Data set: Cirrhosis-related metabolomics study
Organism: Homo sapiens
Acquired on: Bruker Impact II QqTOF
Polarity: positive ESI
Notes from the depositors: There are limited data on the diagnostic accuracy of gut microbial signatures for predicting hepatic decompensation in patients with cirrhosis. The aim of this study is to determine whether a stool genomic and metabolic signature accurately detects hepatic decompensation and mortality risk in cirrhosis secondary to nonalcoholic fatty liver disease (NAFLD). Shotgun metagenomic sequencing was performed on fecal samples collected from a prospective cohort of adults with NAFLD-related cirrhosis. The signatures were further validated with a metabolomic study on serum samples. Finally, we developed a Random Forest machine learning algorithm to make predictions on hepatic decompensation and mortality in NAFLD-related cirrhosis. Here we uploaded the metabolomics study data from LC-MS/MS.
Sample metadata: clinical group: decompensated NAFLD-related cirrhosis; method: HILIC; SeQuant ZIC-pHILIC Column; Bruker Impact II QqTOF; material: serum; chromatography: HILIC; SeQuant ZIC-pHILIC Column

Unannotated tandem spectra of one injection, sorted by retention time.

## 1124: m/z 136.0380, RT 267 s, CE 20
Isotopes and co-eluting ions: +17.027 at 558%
92.049:100

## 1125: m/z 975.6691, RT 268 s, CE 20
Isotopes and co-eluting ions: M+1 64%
480.345:7 482.363:4 496.339:32 497.346:9 522.356:17 523.361:12 524.371:100 525.374:36 526.378:5 973.690:5 975.675:73

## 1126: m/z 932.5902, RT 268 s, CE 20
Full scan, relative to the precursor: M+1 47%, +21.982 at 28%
496.339:100 497.342:33 498.345:6 520.337:5 522.355:16 523.360:5 524.372:30 525.375:8

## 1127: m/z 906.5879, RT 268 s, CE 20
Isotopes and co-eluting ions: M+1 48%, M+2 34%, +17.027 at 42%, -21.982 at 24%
496.340:100 497.342:27 498.343:5

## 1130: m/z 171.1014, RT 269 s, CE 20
170.117:100

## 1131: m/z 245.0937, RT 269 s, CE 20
181.096:100

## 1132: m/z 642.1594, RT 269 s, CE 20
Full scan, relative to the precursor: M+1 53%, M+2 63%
89.060:4 133.084:4 642.152:100

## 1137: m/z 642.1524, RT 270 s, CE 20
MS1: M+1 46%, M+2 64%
89.060:6 103.076:4 147.100:3 642.153:100

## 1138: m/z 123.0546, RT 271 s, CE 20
80.050:52 123.055:100

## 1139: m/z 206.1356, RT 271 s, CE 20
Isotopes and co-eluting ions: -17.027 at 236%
97.101:70 125.096:64 171.101:100

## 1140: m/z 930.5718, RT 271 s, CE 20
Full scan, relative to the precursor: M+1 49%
496.340:100 497.343:27 498.346:5 520.336:5 522.354:11 524.370:17 525.373:4

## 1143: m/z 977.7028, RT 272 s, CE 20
482.360:18 496.341:96 497.340:29 522.351:20 524.369:70 525.373:64 526.384:12 975.676:75 977.690:100

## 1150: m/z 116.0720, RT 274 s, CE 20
71.049:100 72.081:87

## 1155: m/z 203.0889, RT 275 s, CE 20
171.100:100

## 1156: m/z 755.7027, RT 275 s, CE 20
87.044:17 87.080:19 89.059:100 103.075:57 133.085:80 147.100:63 177.110:31 184.073:77 191.126:33

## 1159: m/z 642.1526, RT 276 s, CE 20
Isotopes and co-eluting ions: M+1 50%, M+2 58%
89.059:2 103.075:2 642.154:100

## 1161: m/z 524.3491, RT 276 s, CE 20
104.107:64 184.072:100 185.075:6 506.360:4 522.355:34

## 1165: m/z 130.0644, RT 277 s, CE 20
86.096:38 130.065:100

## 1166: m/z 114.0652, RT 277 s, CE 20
71.049:100

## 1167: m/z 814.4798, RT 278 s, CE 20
87.080:9 89.059:27 101.096:7 103.075:17 133.085:25 145.122:8 147.102:7 177.111:10 184.071:7 191.126:8 496.339:100 497.342:29 498.346:10

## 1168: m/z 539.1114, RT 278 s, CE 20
104.107:20 184.072:11 536.412:9 539.111:100

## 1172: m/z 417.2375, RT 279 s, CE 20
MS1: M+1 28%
155.010:100 171.139:93

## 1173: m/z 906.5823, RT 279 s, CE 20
496.339:100 497.344:25 498.343:5

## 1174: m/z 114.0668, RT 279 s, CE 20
71.049:100

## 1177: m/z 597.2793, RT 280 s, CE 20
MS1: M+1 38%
339.290:22 341.303:41 464.283:100 465.289:28 466.288:14 482.295:14 597.287:18

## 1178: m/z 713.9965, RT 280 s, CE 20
87.044:29 89.059:100 103.075:46 133.085:59 147.100:34 177.111:19 205.142:19

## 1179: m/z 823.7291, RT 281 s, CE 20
89.059:99 103.075:49 133.085:78 147.102:36 191.127:33 496.337:100 522.353:67 523.364:27 524.371:93 583.256:40

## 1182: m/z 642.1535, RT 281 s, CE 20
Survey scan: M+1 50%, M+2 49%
89.060:2 642.153:100

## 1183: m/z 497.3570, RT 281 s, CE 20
104.107:60 184.072:100 185.076:5 478.329:5

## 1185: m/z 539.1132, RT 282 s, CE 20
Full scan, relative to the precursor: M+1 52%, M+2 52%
104.108:9 184.071:6 539.111:100

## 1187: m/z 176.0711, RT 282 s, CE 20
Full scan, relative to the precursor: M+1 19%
130.065:100

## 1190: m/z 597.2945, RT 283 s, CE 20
339.288:16 341.305:24 464.284:100 465.286:37 466.284:13 482.292:23 483.297:11 500.308:14 517.329:17 597.288:22

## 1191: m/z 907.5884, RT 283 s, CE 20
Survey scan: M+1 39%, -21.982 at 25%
496.340:100 497.343:26 498.346:5

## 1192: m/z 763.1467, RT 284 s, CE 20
87.080:22 89.060:100 101.096:25 103.076:45 117.091:25 133.085:78 147.101:35 159.137:24 177.113:30 184.072:28 191.127:46 205.143:22 760.575:29 761.583:28

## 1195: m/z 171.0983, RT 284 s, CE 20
83.086:100

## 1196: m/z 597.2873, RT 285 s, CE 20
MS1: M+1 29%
287.139:9 339.288:14 341.305:23 393.239:10 464.284:100 465.290:28 466.284:11 482.295:19 500.307:9 517.328:12 597.286:20

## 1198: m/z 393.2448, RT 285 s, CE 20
155.009:100 376.260:30

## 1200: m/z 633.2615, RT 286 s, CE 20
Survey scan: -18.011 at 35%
633.256:100

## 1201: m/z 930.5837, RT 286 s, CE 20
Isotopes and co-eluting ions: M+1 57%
496.339:100 497.342:23 498.349:4 522.354:9 524.371:14

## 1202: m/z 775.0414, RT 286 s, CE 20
87.044:21 87.081:19 89.059:100 101.060:21 101.096:21 103.075:67 117.090:19 133.086:56 145.120:22 147.101:28 177.111:26 191.127:31 205.143:18 496.338:22 583.258:43 584.257:61 585.262:18
